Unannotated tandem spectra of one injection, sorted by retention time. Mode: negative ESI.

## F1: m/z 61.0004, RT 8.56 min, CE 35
60.992:1.00

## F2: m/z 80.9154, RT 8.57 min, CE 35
80.916:1.00

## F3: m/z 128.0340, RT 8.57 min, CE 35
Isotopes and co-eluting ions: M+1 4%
128.034:1.00
82.028:0.02
84.044:0.01
80.078:0.01
69.883:0.01
95.980:0.01

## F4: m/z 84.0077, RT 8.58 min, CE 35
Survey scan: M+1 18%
57.033:1.00
76.051:0.55
72.887:0.51
60.985:0.49

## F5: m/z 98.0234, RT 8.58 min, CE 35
98.023:1.00
95.979:0.08

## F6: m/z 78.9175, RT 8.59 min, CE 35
78.918:1.00

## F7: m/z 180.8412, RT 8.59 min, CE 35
180.841:1.00
78.918:0.37
99.925:0.19
80.916:0.04
74.993:0.01

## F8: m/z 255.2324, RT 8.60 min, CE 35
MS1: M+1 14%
255.233:1.00
80.916:0.09
78.918:0.02

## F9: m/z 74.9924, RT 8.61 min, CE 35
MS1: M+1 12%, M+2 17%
74.993:1.00
59.966:0.01
72.992:0.01

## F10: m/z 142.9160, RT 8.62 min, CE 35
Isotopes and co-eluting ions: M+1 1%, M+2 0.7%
80.916:1.00
83.641:0.36
107.325:0.34
73.200:0.33
126.270:0.31
68.689:0.30
52.741:0.30
73.128:0.29
59.114:0.29
51.223:0.29

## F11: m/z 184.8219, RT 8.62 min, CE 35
80.916:1.00
184.822:0.91
110.984:0.06
78.958:0.03
78.918:0.02
82.953:0.01

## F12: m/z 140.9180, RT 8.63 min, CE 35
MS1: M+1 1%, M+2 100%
78.918:1.00
74.992:0.61
79.035:0.22
130.949:0.20

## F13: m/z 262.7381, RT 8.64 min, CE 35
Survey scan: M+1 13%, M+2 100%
262.738:1.00
78.918:0.30
80.916:0.15

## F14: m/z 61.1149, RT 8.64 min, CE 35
60.992:1.00

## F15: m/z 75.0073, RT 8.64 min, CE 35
75.007:1.00
59.966:0.09

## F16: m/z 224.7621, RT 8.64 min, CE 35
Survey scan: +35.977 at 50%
224.762:1.00
80.916:0.08
78.918:0.03

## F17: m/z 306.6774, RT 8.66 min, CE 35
306.677:1.00
80.916:0.77
78.918:0.43
226.886:0.18
202.820:0.06
216.918:0.05
214.886:0.03
224.870:0.02
302.016:0.01

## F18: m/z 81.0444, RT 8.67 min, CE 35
80.916:1.00

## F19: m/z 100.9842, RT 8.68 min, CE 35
56.995:1.00
60.992:0.34
74.992:0.28

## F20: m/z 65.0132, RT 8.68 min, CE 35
65.013:1.00
64.005:0.03
64.969:0.01

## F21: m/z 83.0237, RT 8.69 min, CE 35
83.024:1.00
66.958:0.07
65.013:0.01
56.000:0.01

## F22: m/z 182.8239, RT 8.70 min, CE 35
182.824:1.00
80.916:0.56
78.918:0.54
101.923:0.01

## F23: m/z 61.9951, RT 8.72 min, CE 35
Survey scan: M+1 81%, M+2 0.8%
61.987:1.00
61.995:0.29

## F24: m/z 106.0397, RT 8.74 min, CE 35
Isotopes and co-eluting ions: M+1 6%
106.040:1.00
65.013:0.14
64.018:0.09
59.995:0.04
79.029:0.01

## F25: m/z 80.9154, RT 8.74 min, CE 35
80.916:1.00

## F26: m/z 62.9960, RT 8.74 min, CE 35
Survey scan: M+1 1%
62.996:1.00
60.992:0.01

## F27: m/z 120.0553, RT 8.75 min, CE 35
120.055:1.00
80.916:0.13
79.029:0.03
65.013:0.02
92.119:0.02
105.032:0.02
73.051:0.02
54.977:0.01
50.898:0.01

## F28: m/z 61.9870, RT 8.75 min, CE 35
61.987:1.00
61.995:0.28

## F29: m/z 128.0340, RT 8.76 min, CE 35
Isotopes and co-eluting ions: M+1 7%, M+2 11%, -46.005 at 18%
128.034:1.00
82.029:0.02
67.048:0.01
72.997:0.01

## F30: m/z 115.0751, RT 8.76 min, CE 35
115.075:1.00
59.013:0.19
71.049:0.15
71.013:0.12
73.039:0.12
69.941:0.06
97.930:0.05

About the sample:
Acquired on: Q Exactive
Sample: dose: 90 nM; material: marine particulate matter on filter; time: 96 hours; method: HILIC negative mode DDA; latitude and longitude as deposited: 48.15 N, 123.01 W; treatment: 13C7,15N-labelled homarine; setting: Puget Sound seawater, 8 m depth, summer
Project: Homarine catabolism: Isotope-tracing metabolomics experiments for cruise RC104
